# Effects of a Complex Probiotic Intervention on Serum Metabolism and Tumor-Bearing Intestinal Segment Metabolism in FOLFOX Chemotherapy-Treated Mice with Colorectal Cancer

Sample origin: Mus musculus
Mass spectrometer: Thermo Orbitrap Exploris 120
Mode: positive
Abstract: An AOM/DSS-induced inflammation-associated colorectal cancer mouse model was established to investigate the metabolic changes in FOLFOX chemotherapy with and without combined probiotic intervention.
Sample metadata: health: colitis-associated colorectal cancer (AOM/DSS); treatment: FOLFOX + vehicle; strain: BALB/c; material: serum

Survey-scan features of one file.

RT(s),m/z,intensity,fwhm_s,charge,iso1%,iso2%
6,74.097,1.4e7,8,-,-,-
12,74.096,1.5e7,10,-,-,-
14,504.324,4.4e6,3,-,-,-
15,776.232,2.0e7,2,1,71,60
15,850.251,1.6e7,2,1,76,67
15,134.060,1.2e7,3,-,-,-
15,924.270,1.0e7,2,-,-,-
15,536.166,8.7e6,2,1,45,31
15,926.270,7.8e6,2,-,-,-
15,610.184,7.3e6,2,1,51,-
15,684.203,4.0e6,2,1,64,-
15,429.373,1.9e8,3,-,-,-
15,430.379,1.2e8,2,1,22,3
15,446.399,1.1e8,2,1,33,-
15,658.541,5.0e7,3,1,45,-
15,682.541,4.6e7,3,1,48,-
15,684.556,3.5e7,3,1,47,28
15,663.454,3.2e7,2,1,46,-
15,660.556,2.5e7,3,1,44,28
15,680.481,2.3e7,2,1,46,-
15,634.541,2.0e7,3,1,46,-
15,702.214,1.9e7,2,1,66,-
15,445.368,1.7e7,3,1,25,-
15,920.770,1.7e7,3,1,59,-
15,398.233,1.6e7,2,-,-,-
15,968.770,1.5e7,3,1,72,-
15,944.770,1.4e7,3,1,67,-
15,531.274,1.3e7,2,1,36,-
15,706.541,1.2e7,3,1,49,26
15,736.543,1.1e7,2,-,-,-
15,708.512,9.5e6,3,1,54,-
15,946.784,9.3e6,3,1,53,-
15,656.526,9.2e6,3,-,-,-
15,548.301,9.1e6,2,-,-,-
15,992.771,9.0e6,3,1,63,-
15,730.541,7.4e6,3,1,49,-
15,918.755,6.6e6,3,1,64,-
15,555.177,6.5e6,2,-,-,-
15,650.536,6.2e6,2,-,-,-
15,942.755,6.1e6,3,1,66,-
15,896.770,5.7e6,3,1,55,-
15,966.755,5.4e6,3,1,64,-
15,654.332,4.9e6,2,-,-,-
15,894.755,4.0e6,3,1,62,-
15,337.274,3.8e6,2,-,-,-
15,339.289,3.4e6,3,-,-,-
15,586.519,3.4e6,3,-,-,-
16,338.342,5.7e8,2,-,-,-
16,369.352,6.3e7,3,1,30,-
16,636.557,3.4e7,2,1,39,-
16,610.542,1.5e7,2,-,-,-
16,638.573,1.2e7,2,1,34,-
16,714.619,1.0e7,3,1,50,15
16,385.347,8.9e6,4,-,-,-
16,655.315,6.9e6,3,1,39,-
16,872.770,3.5e6,3,1,63,-
16,672.343,3.3e6,3,-,-,-
17,282.279,2.1e7,2,-,-,-
17,228.196,7.3e6,5,-,-,-
17,415.212,6.9e8,3,1,27,-
17,432.238,2.2e8,3,-,-,-
19,758.569,1.1e9,3,1,48,-
19,786.600,5.8e8,3,1,47,19
19,760.583,4.8e8,4,1,39,10
19,810.600,4.1e8,3,1,48,21
19,784.582,1.7e8,2,1,42,-
19,84.398,2.5e7,3,-,-,-
19,90.067,1.8e7,3,-,-,-
19,837.613,1.8e7,2,-,-,-
19,772.584,1.8e7,3,1,50,-
19,774.598,8.2e6,4,1,37,-
19,838.627,5.9e6,3,1,27,-
19,768.589,4.8e6,2,-,-,-
19,732.554,4.1e6,6,1,36,-
19,798.596,3.4e6,3,-,-,-
19,734.569,2.7e7,5,1,43,13
19,84.510,1.6e7,3,-,-,-
19,304.300,1.5e7,3,-,-,-
19,87.512,1.2e7,3,-,-,-
19,781.555,7.1e6,5,-,-,-
19,800.616,4.6e6,3,1,36,17
19,746.606,3.6e6,5,1,45,-
20,807.636,3.7e7,3,1,51,29
20,805.621,1.9e7,3,-,-,-
20,828.552,7.3e6,5,1,53,-
20,796.525,5.7e6,5,1,48,-
20,824.556,4.9e6,5,1,47,26
20,844.525,4.9e6,5,-,-,-
20,803.604,4.3e6,3,1,43,-
20,798.538,3.7e6,5,-,-,-
21,703.575,7.6e7,3,1,44,20
21,731.606,1.5e7,4,1,43,17
21,813.683,1.4e7,4,1,54,17
21,811.666,1.2e7,3,1,50,-
21,729.590,1.2e7,3,1,45,-
21,701.559,9.8e6,3,1,38,-
21,785.652,3.4e6,3,-,-,-
22,237.170,5.6e6,5,1,13,-
23,184.060,4.5e6,3,-,-,-
23,223.154,1.6e7,3,1,11,-
